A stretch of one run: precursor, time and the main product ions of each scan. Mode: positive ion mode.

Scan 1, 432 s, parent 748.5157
(748.5159, 999)
(719.4933, 308)
(719.9963, 244)
(720.4951, 64)
(720.9986, 19)
(721.4928, 14)
(687.7921, 14)
(687.4542, 13)
(746.1614, 13)
(685.4412, 12)
(746.4955, 11)
(157.0948, 10)
(702.4802, 10)
(702.8037, 9)
(721.8202, 9)
(722.1478, 8)
(746.8314, 8)
(117.0570, 7)
(519.2554, 7)
(745.4965, 7)
(186.9727, 7)
(738.7551, 6)

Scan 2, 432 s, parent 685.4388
(685.4376, 999)
(519.2577, 67)
(682.7842, 43)
(683.1239, 36)
(683.4563, 27)
(184.8633, 25)
(520.2628, 21)
(683.7861, 19)
(682.4426, 15)
(104.9555, 14)
(663.7737, 11)
(228.9649, 11)
(682.1085, 10)
(186.9701, 10)
(628.7441, 9)
(663.4464, 8)
(254.9663, 7)
(643.4217, 7)
(284.7934, 7)
(172.9539, 7)
(282.2607, 7)
(658.0933, 6)

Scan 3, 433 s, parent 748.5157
(748.5151, 999)
(719.4949, 174)
(719.9956, 107)
(720.4943, 41)
(721.0018, 12)
(157.0943, 10)
(746.4996, 9)
(746.8218, 8)
(685.4371, 8)
(519.2628, 8)
(687.4595, 8)
(745.4860, 7)
(702.1472, 7)
(726.8223, 7)
(587.5413, 6)
(687.7900, 6)
(722.1525, 6)
(702.8102, 5)
(746.9128, 5)
(746.1586, 5)

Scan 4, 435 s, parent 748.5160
(748.5157, 999)
(719.4932, 49)
(719.9935, 38)
(157.0937, 11)
(687.4605, 11)
(746.5043, 9)
(720.4980, 8)
(99.0440, 8)
(746.1658, 7)
(685.4348, 6)
(721.8199, 6)
(745.4872, 5)
(722.1443, 5)

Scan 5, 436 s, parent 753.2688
(749.5185, 999)
(750.0200, 964)
(753.2695, 575)
(750.5243, 277)
(751.1707, 178)
(750.8334, 160)
(719.9946, 141)
(719.4946, 137)
(751.5048, 130)
(749.0156, 103)
(738.7599, 91)
(720.4951, 80)
(751.0234, 71)
(739.0092, 65)
(738.5105, 50)
(685.4331, 46)
(736.4946, 40)
(587.5502, 37)
(519.2537, 34)
(748.5234, 28)
(736.1530, 28)
(739.2534, 27)

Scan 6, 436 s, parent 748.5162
(748.5154, 999)
(719.4976, 11)
(746.4980, 10)
(157.0949, 10)
(746.1633, 8)
(685.4374, 7)
(719.9982, 6)
(687.7963, 6)
(722.4849, 5)
(721.8188, 5)

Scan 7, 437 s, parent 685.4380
(685.4368, 999)
(683.1241, 62)
(519.2572, 57)
(682.7883, 39)
(683.4558, 37)
(184.8633, 21)
(520.2581, 18)
(683.7906, 14)
(682.4515, 11)
(682.1255, 9)
(186.9695, 9)
(268.9790, 8)
(284.7978, 8)
(172.9535, 7)
(214.9487, 7)
(682.7042, 7)
(104.9560, 7)
(228.9677, 7)
(175.0066, 5)
(266.8736, 5)
(634.0905, 5)

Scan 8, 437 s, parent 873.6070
(873.6075, 999)
(844.5845, 130)
(845.0889, 99)
(818.8828, 42)
(819.2148, 35)
(748.5153, 34)
(749.0135, 31)
(845.5884, 29)
(819.5540, 28)
(749.5152, 20)
(846.0958, 17)
(843.5823, 15)
(870.5983, 14)
(844.0703, 13)
(820.2163, 12)
(870.0860, 12)
(853.2471, 11)
(870.8501, 11)
(819.8813, 10)
(870.3533, 10)
(852.9073, 10)
(829.5610, 9)

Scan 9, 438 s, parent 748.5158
(748.5153, 999)
(157.0934, 10)
(746.5002, 9)
(746.8355, 5)
(746.1642, 5)
(721.4795, 5)
(727.4921, 5)

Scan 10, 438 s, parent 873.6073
(873.6058, 999)
(844.5834, 69)
(845.0863, 49)
(819.2148, 44)
(748.5175, 34)
(818.8831, 31)
(749.0170, 29)
(819.5552, 26)
(819.8878, 22)
(749.5216, 19)
(845.5870, 17)
(853.2468, 17)
(870.5956, 15)
(853.5757, 12)
(779.0469, 11)
(117.0563, 11)
(844.0869, 11)
(843.5809, 10)
(750.0216, 10)
(870.3430, 10)
(785.1957, 10)
(770.5209, 9)

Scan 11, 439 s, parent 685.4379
(685.4370, 999)
(683.1241, 83)
(682.7878, 73)
(519.2532, 44)
(683.4628, 41)
(184.8650, 21)
(682.4494, 21)
(683.7894, 18)
(520.2599, 15)
(682.1216, 11)
(186.9752, 11)
(681.9460, 9)
(683.4155, 9)
(176.0384, 8)
(668.7756, 7)
(682.1972, 7)
(655.7539, 6)
(214.9429, 5)

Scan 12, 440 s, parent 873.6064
(873.6064, 999)
(748.5150, 32)
(819.2137, 30)
(844.5807, 28)
(749.0141, 27)
(818.8875, 24)
(819.5545, 17)
(845.0876, 17)
(853.2385, 15)
(749.5208, 14)
(845.5816, 11)
(852.9061, 10)
(117.0579, 10)
(843.5722, 9)
(819.8892, 9)
(870.6089, 9)
(870.3331, 8)
(233.1531, 7)
(823.8845, 7)
(291.2002, 6)
(778.5294, 6)
(853.9069, 6)

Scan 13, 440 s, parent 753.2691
(749.5188, 999)
(750.0195, 858)
(753.2681, 411)
(750.5219, 290)
(749.0168, 109)
(751.0226, 80)
(751.5063, 46)
(739.0089, 41)
(738.7609, 34)
(739.2576, 29)
(750.8348, 27)
(738.5041, 27)
(685.4403, 25)
(751.1722, 24)

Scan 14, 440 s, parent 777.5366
(777.5361, 999)
(748.5142, 335)
(749.0181, 220)
(775.5257, 86)
(749.5142, 65)
(775.8533, 56)
(738.7581, 54)
(739.0081, 54)
(753.2689, 47)
(721.8198, 46)
(753.5190, 44)
(775.2828, 42)
(753.7692, 37)
(755.8421, 32)
(775.1841, 30)
(755.5060, 29)
(721.4876, 26)
(739.2607, 25)
(722.1573, 24)
(775.7819, 23)
(774.8521, 22)
(775.0373, 21)

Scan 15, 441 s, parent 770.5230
(770.5202, 999)
(767.7790, 906)
(768.0321, 644)
(753.2675, 531)
(767.5273, 514)
(768.2805, 495)
(753.5203, 310)
(768.5334, 298)
(685.4375, 258)
(753.0182, 250)
(753.7705, 238)
(686.4423, 136)
(754.0190, 111)
(767.2607, 77)
(768.7932, 71)
(739.0083, 59)
(738.7662, 57)
(721.4853, 54)
(687.4501, 53)
(721.8189, 50)
(739.2596, 50)
(707.1469, 48)

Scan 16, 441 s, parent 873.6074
(873.6066, 999)
(819.2159, 18)
(819.5507, 16)
(748.5159, 16)
(818.8818, 13)
(175.1068, 12)
(749.5199, 11)
(749.0092, 10)
(844.5847, 10)
(870.5894, 10)
(853.5730, 10)
(870.3420, 10)
(853.2427, 9)
(852.9094, 9)
(845.0801, 8)
(819.8799, 7)
(186.0988, 7)
(871.5874, 7)
(117.0581, 7)
(777.5355, 6)
(778.5389, 6)
(779.0310, 6)

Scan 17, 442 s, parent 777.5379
(777.5373, 999)
(748.5148, 179)
(749.0198, 140)
(775.5264, 61)
(753.2718, 46)
(775.8535, 43)
(753.5216, 42)
(749.5182, 41)
(755.5074, 35)
(775.1908, 33)
(721.8215, 32)
(738.7581, 32)
(738.5089, 30)
(775.2836, 28)
(739.2607, 28)
(775.0309, 28)
(739.0118, 26)
(756.1737, 25)
(753.7647, 25)
(774.8568, 24)
(721.4904, 23)
(755.8458, 21)

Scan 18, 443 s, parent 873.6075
(873.6074, 999)
(819.2187, 15)
(749.0179, 11)
(175.1070, 9)
(853.2448, 9)
(748.5157, 9)
(778.0478, 8)
(819.5611, 8)
(852.9059, 8)
(870.3439, 7)
(853.5758, 7)
(778.5380, 7)
(870.5914, 7)
(871.5919, 7)
(779.0482, 6)
(117.0572, 6)
(818.8876, 6)
(853.9028, 6)
(844.5820, 5)
(793.5543, 5)
(843.5739, 5)

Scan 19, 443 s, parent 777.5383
(777.5372, 999)
(748.5135, 92)
(749.0184, 65)
(775.5289, 61)
(753.5187, 36)
(775.8555, 34)
(775.1902, 33)
(774.8546, 32)
(775.2863, 31)
(739.0127, 28)
(753.2641, 27)
(738.7572, 24)
(753.7728, 23)
(755.5095, 21)
(775.0338, 21)
(756.1793, 19)
(755.8412, 18)
(738.5079, 18)
(721.8159, 15)
(775.7859, 15)
(721.4836, 12)
(157.0957, 12)

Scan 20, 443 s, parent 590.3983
(587.5485, 999)
(588.5513, 540)
(590.3970, 489)
(519.2591, 33)

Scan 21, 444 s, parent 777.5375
(777.5361, 999)
(775.5263, 51)
(775.1897, 35)
(774.8572, 35)
(775.8495, 34)
(748.5155, 29)
(753.5192, 28)
(738.7587, 26)
(739.0095, 24)
(753.2676, 24)
(753.7722, 24)
(775.2815, 21)
(755.8443, 19)
(749.0156, 18)
(775.7800, 16)
(755.5038, 15)
(775.0347, 15)
(738.5090, 14)
(739.2597, 13)
(756.1799, 13)
(753.0209, 12)
(721.8212, 11)

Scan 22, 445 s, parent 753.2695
(753.2697, 999)
(750.0224, 264)
(749.5207, 189)
(738.7542, 128)
(738.5060, 80)
(750.5179, 77)
(739.0086, 72)
(685.4358, 66)
(751.5009, 62)
(750.8287, 51)
(739.2571, 51)
(751.1653, 51)
(739.5133, 41)
(587.5487, 39)
(519.2567, 35)
(731.8195, 30)
(686.4399, 30)
(554.3710, 25)
(467.3068, 24)
(583.3977, 23)
(588.5443, 22)
(733.4897, 21)

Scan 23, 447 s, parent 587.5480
(587.5479, 999)
(519.2598, 53)
(520.2657, 16)
(186.9694, 16)
(184.8643, 13)
(104.9559, 11)
(172.9527, 11)
(176.0390, 5)
(521.2658, 5)
(584.3980, 5)

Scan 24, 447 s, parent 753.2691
(753.2673, 999)
(750.0254, 117)
(738.7585, 107)
(739.0065, 87)
(749.5222, 81)
(750.8335, 61)
(738.5044, 60)
(751.1701, 58)
(685.4402, 54)
(739.2643, 52)
(750.5126, 50)
(751.5058, 43)
(686.4358, 37)
(519.2565, 33)
(587.5456, 32)
(435.2760, 22)
(749.7677, 20)
(707.9657, 20)
(525.3475, 19)
(583.8896, 19)
(739.5123, 18)
(496.3269, 18)

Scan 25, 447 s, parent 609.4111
(609.4100, 999)
(186.9705, 37)
(590.3953, 31)
(590.0593, 28)
(228.9634, 23)
(184.8641, 22)
(117.0558, 18)
(104.9563, 18)
(389.2447, 15)
(176.0407, 14)
(310.3002, 14)
(590.7400, 13)
(591.0795, 11)
(589.4077, 11)
(107.9318, 10)
(175.1043, 10)
(235.9700, 10)
(323.1478, 9)
(366.8032, 9)
(128.9189, 9)
(309.3158, 9)
(282.2584, 8)

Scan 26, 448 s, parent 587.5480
(587.5475, 999)
(519.2587, 79)
(184.8631, 25)
(186.9700, 22)
(104.9553, 16)
(520.2619, 15)
(266.8739, 9)
(176.0421, 9)
(585.3903, 6)
(584.7210, 6)
(172.9515, 6)
(182.8684, 5)

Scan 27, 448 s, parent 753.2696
(753.2697, 999)
(750.0248, 100)
(739.0123, 95)
(685.4344, 72)
(738.5055, 72)
(749.5189, 65)
(751.1672, 65)
(738.7553, 64)
(750.8340, 61)
(739.2577, 57)
(686.4378, 49)
(751.5016, 48)
(750.5130, 45)
(692.4681, 27)
(707.1412, 25)
(707.9623, 25)
(447.2872, 24)
(519.2622, 24)
(692.1355, 23)
(739.5060, 23)
(731.4836, 23)
(707.7267, 21)

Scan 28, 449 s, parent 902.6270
(902.6285, 999)
(873.6050, 72)
(777.5363, 47)
(874.1091, 41)
(778.0357, 38)
(838.5651, 37)
(838.8987, 31)
(838.2344, 29)
(778.5374, 23)
(874.6156, 19)
(872.5948, 19)
(853.5702, 17)
(839.2333, 16)
(117.0573, 14)
(779.0399, 14)
(175.1064, 13)
(789.8650, 12)
(843.2424, 12)
(872.2516, 11)
(789.5306, 11)
(857.5835, 11)
(853.2466, 10)

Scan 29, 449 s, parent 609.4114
(609.4108, 999)
(186.9711, 25)
(228.9631, 16)
(176.0399, 15)
(104.9565, 15)
(184.8641, 13)
(117.0566, 13)
(268.9848, 12)
(590.0595, 10)
(284.8016, 10)
(310.3009, 10)
(366.8062, 9)
(187.9745, 9)
(175.1058, 8)
(438.2831, 8)
(327.3297, 7)
(606.4053, 6)
(64.9343, 6)
(308.8653, 6)
(447.2811, 6)
(563.3651, 6)
(606.7292, 5)

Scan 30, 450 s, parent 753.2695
(753.2689, 999)
(750.0258, 106)
(738.7601, 100)
(739.0087, 86)
(751.1715, 75)
(738.5059, 67)
(751.5087, 67)
(749.5193, 63)
(685.4387, 60)
(750.5149, 60)
(750.8342, 59)
(519.2564, 46)
(686.4384, 34)
(739.2602, 33)
(525.3454, 32)
(739.5114, 29)
(467.3001, 25)
(587.5515, 24)
(380.2336, 24)
(692.4639, 22)
(493.3230, 22)
(707.7207, 21)

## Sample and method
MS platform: impact HD
Sample: medium: Nutrient Broth; material: bacterial culture extract; run type: medium control; time: 96 h
Dataset: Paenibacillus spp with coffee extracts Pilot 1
